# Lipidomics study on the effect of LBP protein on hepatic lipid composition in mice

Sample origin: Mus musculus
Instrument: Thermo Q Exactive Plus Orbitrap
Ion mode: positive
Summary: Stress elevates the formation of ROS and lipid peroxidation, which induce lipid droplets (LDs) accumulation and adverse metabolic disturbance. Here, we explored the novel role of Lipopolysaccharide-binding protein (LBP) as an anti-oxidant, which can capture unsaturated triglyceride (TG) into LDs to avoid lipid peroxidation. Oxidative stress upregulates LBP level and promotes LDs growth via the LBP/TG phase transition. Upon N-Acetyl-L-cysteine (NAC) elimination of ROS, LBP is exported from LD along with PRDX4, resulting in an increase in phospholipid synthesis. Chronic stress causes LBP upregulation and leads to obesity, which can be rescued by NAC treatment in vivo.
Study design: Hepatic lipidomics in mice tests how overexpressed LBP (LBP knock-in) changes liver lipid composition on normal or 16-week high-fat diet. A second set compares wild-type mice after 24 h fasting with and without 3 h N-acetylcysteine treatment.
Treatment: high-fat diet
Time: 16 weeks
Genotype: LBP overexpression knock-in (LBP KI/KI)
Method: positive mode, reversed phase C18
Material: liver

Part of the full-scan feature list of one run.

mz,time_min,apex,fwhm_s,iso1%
424.899,10.97,1.7e5,28,-
818.608,10.97,1.2e5,6,-
350.256,10.99,8.6e4,21,-
342.301,10.99,8.2e4,16,-
394.354,10.99,7.7e4,15,-
816.555,11.01,9.4e5,7,53
838.539,11.01,4.8e5,7,46
890.590,11.01,8.0e4,7,-
800.621,11.03,2.1e6,7,49
822.603,11.03,3.1e5,8,49
766.617,11.03,2.3e5,5,52
876.805,11.06,2.5e6,5,63
792.556,11.06,1.9e6,7,47
874.790,11.06,1.4e6,5,-
814.537,11.06,8.7e5,7,46
862.636,11.06,8.6e5,7,56
852.806,11.06,6.8e5,5,58
850.790,11.06,6.3e5,7,-
860.619,11.06,5.9e5,7,52
824.774,11.06,4.4e5,5,-
452.485,11.06,2.7e5,7,-
627.500,11.06,2.5e5,7,-
879.746,11.06,1.7e5,16,-
884.617,11.06,1.5e5,5,-
882.765,11.06,1.4e5,4,-
928.606,11.06,1.3e5,5,-
820.601,11.06,9.5e4,7,-
882.525,11.08,2.5e5,5,-
950.513,11.08,9.4e4,5,-
834.603,11.10,6.9e5,8,39
902.589,11.10,1.5e5,8,-
357.302,11.10,8.2e4,17,-
345.899,11.10,8.2e4,26,-
283.155,11.10,7.9e4,21,-
712.240,11.13,8.6e5,7,64
669.183,11.13,6.2e5,7,62
702.547,11.13,3.6e5,7,59
502.413,11.13,2.0e5,334,30
452.397,11.13,1.3e5,77,-
278.894,11.13,1.1e5,28,-
272.945,11.13,1.1e5,28,-
235.134,11.13,1.0e5,22,-
251.165,11.13,1.0e5,148,-
440.871,11.13,9.7e4,29,-
246.171,11.13,8.9e4,23,-
339.905,11.13,8.9e4,26,-
661.469,11.13,8.1e4,15,-
418.881,11.13,7.9e4,26,-
614.574,11.13,7.9e4,14,-
432.334,11.13,7.8e4,87,-
774.545,11.15,1.5e6,7,52
796.526,11.15,7.2e5,7,61
550.632,11.15,4.2e5,15,50
778.578,11.15,4.1e5,7,-
804.554,11.15,3.6e5,7,52
864.513,11.15,2.2e5,6,-
217.196,11.15,1.8e5,11,-
351.254,11.15,1.1e5,47,-
530.407,11.15,1.1e5,30,-
265.005,11.15,9.2e4,25,-
205.123,11.15,8.4e4,28,-
315.254,11.15,8.1e4,21,-
249.223,11.15,7.9e4,136,-
311.128,11.15,7.8e4,22,-
772.625,11.17,2.3e5,7,-
283.283,11.17,1.2e5,15,-
294.216,11.17,1.1e5,49,-
355.249,11.17,1.0e5,33,-
202.108,11.17,9.8e4,28,-
251.238,11.17,8.5e4,21,-
214.181,11.17,8.3e4,30,-
812.549,11.17,8.2e4,18,-
299.187,11.17,8.0e4,136,-
339.254,11.17,7.7e4,50,-
786.604,11.20,2.3e6,6,51
768.558,11.20,1.2e6,6,-
430.916,11.20,1.2e5,28,-
370.333,11.20,8.5e4,83,-
850.790,11.22,2.6e6,10,-
782.573,11.22,2.4e6,10,49
824.775,11.22,1.7e6,6,49
881.761,11.22,1.7e6,4,-
880.836,11.22,1.6e6,7,-
758.574,11.22,1.5e6,6,53
806.574,11.22,1.1e6,6,-
808.587,11.22,5.8e5,6,49
857.761,11.22,4.8e5,7,-
577.522,11.22,3.7e5,6,-
780.555,11.22,1.9e5,12,-
540.450,11.22,1.0e5,55,-
601.526,11.22,1.0e5,30,-
424.365,11.22,1.0e5,83,-
784.587,11.26,2.3e6,8,50
852.575,11.26,4.7e5,7,46
800.561,11.26,1.8e5,11,-
617.517,11.29,3.3e5,6,-
819.601,11.29,2.4e5,7,51
807.639,11.31,1.4e6,7,51
1470.911,11.31,6.7e5,7,80
826.636,11.31,5.3e5,7,57
1492.892,11.31,5.2e5,7,81
769.434,11.31,1.7e5,6,-
848.619,11.31,1.6e5,6,-
1488.941,11.31,1.4e5,6,-
704.563,11.31,1.1e5,7,-
544.423,11.31,8.9e4,12,-
589.483,11.33,2.1e6,8,43
681.489,11.33,1.6e6,8,49
688.591,11.33,5.7e5,8,46
1209.738,11.33,5.1e5,10,74
605.457,11.33,4.6e5,8,40
1187.755,11.33,4.3e5,7,74
599.506,11.33,4.1e5,8,-
849.613,11.33,3.8e5,7,-
754.579,11.33,3.3e5,7,53
643.534,11.33,2.6e5,8,-
413.787,11.33,2.0e5,8,-
1231.720,11.33,1.8e5,11,92
823.610,11.33,1.3e5,15,-
1024.523,11.33,1.2e5,7,-
235.170,11.33,1.1e5,106,-
265.254,11.33,1.0e5,63,-
1169.747,11.33,9.0e4,7,-
260.150,11.33,8.3e4,58,-
936.548,11.33,8.2e4,7,-
216.160,11.33,8.1e4,32,-
826.575,11.36,2.5e6,5,50
811.103,11.36,1.2e6,5,-
1204.782,11.36,7.0e5,8,71
847.672,11.36,5.9e5,5,55
584.528,11.36,5.4e5,7,36
946.577,11.36,5.2e5,8,70
868.560,11.36,4.9e5,8,61
846.673,11.36,4.1e5,5,-
864.650,11.36,4.0e5,7,50
872.571,11.36,4.0e5,8,49
799.608,11.36,3.4e5,5,-
832.656,11.36,3.2e5,5,-
895.580,11.36,3.2e5,7,44
796.114,11.36,3.1e5,5,-
876.806,11.36,2.9e5,7,-
202.647,11.36,2.8e5,5,-
888.545,11.36,2.8e5,8,64
940.560,11.36,2.6e5,8,53
908.572,11.36,2.4e5,5,73
956.532,11.36,2.3e5,8,-
930.553,11.36,2.2e5,8,44
730.579,11.36,2.1e5,7,-
835.609,11.36,1.7e5,10,-
202.898,11.36,1.6e5,5,-
1014.567,11.36,1.4e5,7,89
894.567,11.36,1.4e5,8,-
780.595,11.36,1.2e5,5,-
556.445,11.36,1.1e5,55,-
331.286,11.36,1.0e5,16,-
292.228,11.36,9.9e4,77,-
917.599,11.36,9.5e4,5,-
924.581,11.36,9.1e4,7,-
253.254,11.36,8.7e4,25,-
342.301,11.36,8.4e4,72,-
249.150,11.36,8.2e4,12,-
796.587,11.38,2.0e6,7,60
686.575,11.38,6.0e5,7,44
728.562,11.38,3.0e5,5,43
820.586,11.38,2.8e5,5,-
301.544,11.38,2.5e5,7,-
1008.548,11.38,2.3e5,7,42
960.498,11.38,1.9e5,8,-
876.589,11.38,1.7e5,5,-
845.614,11.38,1.2e5,11,-
263.165,11.38,8.5e4,58,-
691.530,11.40,9.4e5,7,41
860.619,11.40,8.8e5,7,55
818.570,11.40,5.3e5,7,47
840.552,11.40,2.0e5,5,-
707.505,11.40,1.8e5,5,-
767.584,11.40,8.5e4,16,-
833.655,11.42,8.1e5,7,50
792.556,11.42,1.1e5,5,-
770.573,11.45,3.7e5,7,41
836.619,11.47,7.9e5,8,50
466.501,11.47,1.9e5,5,-
904.605,11.47,1.7e5,12,59
785.657,11.49,1.6e6,8,50
875.627,11.49,8.2e4,5,-
1208.009,11.54,1.2e6,7,83
751.474,11.54,1.2e5,5,-
846.640,11.54,9.5e4,5,-
228.197,11.54,8.9e4,234,-
683.487,11.56,1.3e6,7,41
337.275,11.56,9.3e5,9,18
575.506,11.56,9.0e5,7,44
677.470,11.56,4.7e5,7,35
639.575,11.56,4.2e5,11,-
673.458,11.56,3.3e5,7,45
745.458,11.56,3.2e5,7,39
593.517,11.56,3.0e5,7,40
813.445,11.56,2.1e5,7,-
735.452,11.56,1.7e5,7,-
730.578,11.56,1.6e5,5,-
757.430,11.56,1.4e5,5,-
624.241,11.56,1.4e5,7,-
765.394,11.56,1.2e5,5,-
350.256,11.56,8.4e4,56,-
371.317,11.56,8.1e4,46,-
778.578,11.58,2.7e5,7,63
1230.799,11.58,1.2e5,8,72
1235.752,11.58,1.2e5,7,-
360.276,11.58,8.5e4,30,-
588.536,11.60,1.0e6,7,45
1234.024,11.60,5.5e5,5,83
720.558,11.60,3.3e5,5,42
742.541,11.60,1.1e5,5,-
664.591,11.63,1.5e6,5,43
709.502,11.63,1.1e6,5,51
601.523,11.63,9.2e5,5,44
1260.040,11.63,8.6e5,5,86
339.291,11.63,7.8e5,8,20
566.553,11.63,7.6e5,7,41
619.533,11.63,6.6e5,7,39
548.543,11.63,4.1e5,7,-
699.474,11.63,3.2e5,5,52
703.485,11.63,2.8e5,5,-
771.473,11.63,2.4e5,5,-
839.460,11.63,1.8e5,5,-
761.467,11.63,1.5e5,5,-
726.493,11.63,1.1e5,5,-
236.169,11.63,1.0e5,8,-
351.255,11.63,8.1e4,46,-
436.344,11.63,8.0e4,58,-
876.806,11.65,6.2e5,7,54
754.578,11.65,8.5e4,5,-
816.553,11.67,9.2e4,8,-
226.181,11.67,7.7e4,61,-
768.556,11.70,1.6e6,8,44
790.537,11.70,7.4e5,8,45
772.589,11.70,3.6e5,8,49
717.547,11.70,2.9e5,5,57
858.525,11.70,2.3e5,7,47
794.571,11.70,1.4e5,5,-
665.516,11.72,1.2e6,7,43
660.560,11.72,5.4e5,7,50
1146.333,11.72,5.0e5,5,110
681.490,11.72,4.2e5,7,45
1174.346,11.72,1.7e5,5,-
840.552,11.72,1.4e5,6,-
796.590,11.74,8.6e5,7,51
818.571,11.74,2.6e5,6,49
640.568,11.74,1.2e5,7,-
691.532,11.76,1.1e6,7,46
686.577,11.76,6.1e5,7,50
778.621,11.76,5.3e5,7,51
707.506,11.76,4.0e5,7,-
756.639,11.76,3.2e5,7,51
614.552,11.76,2.1e5,6,-
592.570,11.76,1.3e5,7,-
874.791,11.79,1.6e6,4,-
852.806,11.79,7.0e5,6,55
850.791,11.79,6.1e5,8,-
824.775,11.79,4.4e5,6,-
880.837,11.79,4.0e5,8,-
881.762,11.79,1.7e5,8,70
761.657,11.79,1.6e5,7,52
744.211,11.79,1.3e5,6,-
857.762,11.79,8.8e4,32,-
1484.928,11.83,5.7e5,7,83
1506.910,11.83,4.9e5,7,82
775.941,11.83,4.3e5,8,75
1501.955,11.83,1.6e5,6,83
799.674,11.86,1.3e6,7,54
821.656,11.86,3.3e5,7,50
831.699,11.86,1.9e5,7,-
662.576,11.88,1.6e6,7,46
683.506,11.88,9.3e5,7,45
840.653,11.88,4.6e5,8,57
802.637,11.93,3.8e5,7,51
603.500,11.93,3.0e5,7,40
804.594,11.93,2.5e5,7,42
805.684,11.93,2.5e5,7,51
866.669,11.93,1.6e5,7,-
863.630,11.93,1.2e5,8,-
773.658,11.95,2.1e6,7,50
780.595,11.95,8.0e5,7,51
795.640,11.95,5.0e5,7,51
876.806,11.95,4.3e5,6,53
802.577,11.95,2.5e5,7,-
874.790,11.95,2.3e5,6,-
596.601,11.95,1.9e5,8,36
824.559,11.95,1.4e5,6,-
629.516,12.00,3.6e5,8,40
748.626,12.00,2.8e5,8,51
645.490,12.00,1.5e5,6,-
624.560,12.00,1.1e5,14,-
565.570,12.05,1.5e5,14,44
587.551,12.05,1.5e5,17,-
799.674,12.07,3.8e5,7,54
480.516,12.09,2.5e6,7,35
691.531,12.09,1.6e6,6,49
686.576,12.09,9.0e5,7,52
707.506,12.09,5.7e5,6,49
502.499,12.09,2.3e5,7,-
581.637,12.09,2.0e5,7,-
538.570,12.09,1.7e5,7,-
774.639,12.09,1.7e5,6,59
1233.736,12.09,1.4e5,7,60
824.658,12.12,2.4e5,6,51
1211.754,12.12,2.2e5,14,71
1206.799,12.12,2.0e5,14,78
567.622,12.12,2.0e5,7,-
1189.773,12.12,1.2e5,8,71
524.554,12.12,1.1e5,6,-
782.609,12.14,2.0e5,10,-
492.887,12.14,9.3e4,55,-
520.511,12.16,1.2e6,7,35
667.531,12.16,6.1e5,11,53
709.521,12.16,4.4e5,7,47
743.584,12.16,2.5e5,13,59
683.505,12.16,2.3e5,11,-
380.216,12.16,1.2e5,64,-
434.854,12.16,9.8e4,60,-
355.250,12.16,9.4e4,146,-
414.870,12.16,8.9e4,55,-
261.133,12.16,8.1e4,45,-
331.162,12.16,8.0e4,39,-
693.546,12.18,1.2e6,7,48
688.591,12.18,8.0e5,7,63
760.304,12.18,6.6e5,6,-
743.201,12.18,5.6e5,6,56
800.251,12.18,4.3e5,7,63
662.576,12.18,3.9e5,11,44
799.252,12.18,3.2e5,7,-
424.899,12.18,2.6e5,55,-
738.628,12.18,2.2e5,12,47
329.270,12.18,1.6e5,8,-
356.290,12.18,1.5e5,77,-
302.234,12.18,1.5e5,10,-
512.418,12.18,1.4e5,60,-
345.265,12.18,1.2e5,121,-
205.123,12.18,1.1e5,17,-
317.146,12.18,1.1e5,27,-
366.200,12.18,1.0e5,36,-
489.400,12.18,1.0e5,8,-
265.005,12.18,1.0e5,11,-
344.229,12.18,1.0e5,97,-
277.911,12.18,9.6e4,93,-
300.897,12.18,9.5e4,22,-
408.920,12.18,8.8e4,27,-
413.887,12.18,8.4e4,15,-
363.945,12.18,8.1e4,22,-
327.291,12.18,7.9e4,14,-
498.904,12.18,7.7e4,53,-
226.953,12.21,9.1e5,60,-
220.936,12.21,3.5e5,65,-
356.911,12.21,2.5e5,61,-
216.924,12.21,2.2e5,53,-
209.155,12.21,1.4e5,164,-
225.113,12.21,1.3e5,8,-
294.940,12.21,1.3e5,25,-
323.187,12.21,1.1e5,54,-
272.231,12.21,1.1e5,13,-
253.145,12.21,1.0e5,69,-
482.859,12.21,1.0e5,13,-
346.882,12.21,9.7e4,28,-
350.894,12.21,9.3e4,62,-
242.927,12.21,9.1e4,57,-
308.860,12.21,8.3e4,60,-
602.552,12.23,2.6e5,6,-
239.165,12.23,1.4e5,148,-
311.128,12.23,1.3e5,25,-
312.254,12.23,1.3e5,55,-
345.899,12.23,1.2e5,58,-
352.899,12.23,1.2e5,14,-
344.244,12.23,1.1e5,10,-
219.139,12.23,1.0e5,15,-
230.176,12.23,9.2e4,51,-
366.867,12.23,8.9e4,57,-
277.181,12.23,8.4e4,43,-
218.921,12.23,8.2e4,54,-
373.965,12.23,8.0e4,39,-
388.271,12.23,7.6e4,27,-
874.788,12.25,2.0e5,4,-
372.884,12.25,1.6e5,61,-
730.578,12.28,2.0e5,7,-
294.867,12.28,8.5e4,60,-
780.595,12.30,4.8e5,7,54
802.577,12.30,1.4e5,6,-
752.563,12.30,8.6e4,6,-
824.663,12.35,1.2e5,6,-
806.668,12.35,9.6e4,10,-
805.672,12.35,9.0e4,6,-
228.270,12.35,8.2e4,13,-
769.599,12.37,7.5e5,15,53
785.573,12.37,2.4e5,15,40
972.738,12.37,1.0e5,6,-
816.652,12.39,1.1e6,11,50
790.634,12.39,8.5e5,7,51
764.644,12.39,4.5e5,15,51
812.621,12.39,2.1e5,13,-
505.394,12.39,7.8e4,13,-
591.499,12.42,1.9e6,7,38
